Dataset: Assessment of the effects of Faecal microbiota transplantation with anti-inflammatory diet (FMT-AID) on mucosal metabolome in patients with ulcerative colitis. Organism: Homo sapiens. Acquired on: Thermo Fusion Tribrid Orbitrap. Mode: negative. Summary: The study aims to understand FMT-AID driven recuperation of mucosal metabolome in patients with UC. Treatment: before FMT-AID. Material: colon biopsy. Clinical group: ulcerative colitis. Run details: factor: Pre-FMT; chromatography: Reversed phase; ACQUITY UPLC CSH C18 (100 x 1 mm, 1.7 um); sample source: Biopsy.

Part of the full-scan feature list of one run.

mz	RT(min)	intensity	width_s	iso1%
169.1233	9.64	6.6e4	7	-
534.3567	9.64	6.6e4	46	30
233.1184	9.64	6.4e4	7	-
426.2264	9.64	4.7e4	48	20
369.1839	9.64	4.6e4	7	-
558.3335	9.64	4.6e4	25	-
325.2019	9.64	3.3e4	5	-
172.9579	9.64	3.1e4	16	-
436.2832	9.64	2.8e4	50	-
704.3374	9.64	2.6e4	16	-
339.1816	9.64	2.2e4	7	-
218.9635	9.64	2.0e4	46	-
338.2339	9.64	1.9e4	11	-
622.4090	9.64	1.7e4	23	-
560.3302	9.64	1.3e4	25	-
698.3206	9.64	1.2e4	9	-
289.1482	9.64	1.1e4	12	-
215.1289	9.67	1.1e5	9	-
355.2491	9.67	3.8e4	20	-
307.1917	9.67	3.5e4	7	-
411.2751	9.67	1.7e4	9	-
333.1354	9.67	1.2e4	57	-
384.1487	9.67	1.0e4	84	-
748.5700	9.67	9.2e3	12	-
531.2730	9.67	8.8e3	9	-
546.2824	9.67	8.5e3	20	-
447.2365	9.70	8.1e4	7	-
343.1399	9.70	5.3e4	9	-
255.1603	9.70	2.8e4	11	-
399.2025	9.70	2.5e4	7	-
281.1431	9.70	1.8e4	96	-
326.2339	9.70	1.1e4	7	-
297.1710	9.70	1.0e4	14	-
179.0713	9.73	1.1e5	12	12
227.1653	9.73	8.5e4	7	-
381.2647	9.73	8.2e4	18	-
395.2209	9.73	6.2e4	12	21
425.3023	9.73	6.2e4	9	29
413.2179	9.73	5.8e4	7	-
741.4377	9.73	5.8e4	7	-
357.2648	9.73	4.5e4	9	-
491.2287	9.73	3.9e4	7	-
506.3252	9.73	3.1e4	27	-
518.2867	9.73	2.3e4	23	-
283.2434	9.73	2.2e4	21	-
508.3405	9.73	1.7e4	25	-
457.1908	9.73	1.6e4	14	-
624.2962	9.76	4.0e4	7	-
307.1550	9.76	2.0e4	14	-
229.1810	9.76	1.9e4	9	-
427.1582	9.76	1.8e4	18	-
718.4412	9.76	1.6e4	14	-
235.1341	9.76	1.5e4	7	-
640.2927	9.76	1.3e4	23	-
257.1397	9.76	1.2e4	21	-
525.2816	9.76	1.2e4	20	-
112.9877	9.76	9.7e3	12	-
213.1496	9.79	5.4e4	9	-
249.1497	9.82	1.1e5	7	-
535.2663	9.82	8.6e4	7	-
438.2320	9.82	5.4e4	7	-
329.1970	9.82	1.0e4	14	-
267.1236	9.85	7.8e4	7	-
464.3021	9.85	7.4e4	7	36
359.2228	9.85	6.3e4	14	27
329.2397	9.85	3.1e4	25	-
348.2181	9.88	6.7e4	7	-
580.2350	9.88	5.8e4	21	37
173.5380	9.88	5.7e4	11	-
241.1447	9.88	5.6e4	12	-
490.1663	9.88	4.8e4	23	-
451.1637	9.88	4.6e4	18	-
222.0772	9.88	4.1e4	7	-
311.1858	9.88	4.1e4	5	-
961.6281	9.88	3.6e4	16	-
480.4260	9.88	3.1e4	21	-
610.2676	9.88	2.2e4	23	-
453.1595	9.88	2.1e4	16	-
417.2137	9.88	1.4e4	16	-
501.1782	9.88	1.1e4	18	-
124.0402	9.88	8.4e3	9	-
257.1760	9.91	7.1e4	9	-
469.3648	9.91	4.0e4	7	-
374.3277	9.91	2.9e4	7	-
432.1612	9.91	2.1e4	20	-
193.0999	9.91	2.0e4	32	-
172.9579	9.91	1.7e4	14	-
303.1736	9.91	1.7e4	18	-
550.3031	9.91	1.6e4	16	-
336.1597	9.91	1.3e4	30	-
269.1760	9.91	1.2e4	12	-
631.4733	9.91	1.1e4	7	-
283.2644	9.91	1.0e4	12	-
480.1985	9.94	2.4e4	20	-
403.2103	9.94	2.2e4	9	-
157.0869	9.94	1.8e4	101	-
238.0722	9.94	1.7e4	7	-
325.1957	9.94	1.2e4	23	-
538.2681	9.94	1.1e4	14	-
130.9468	9.94	1.0e4	16	-
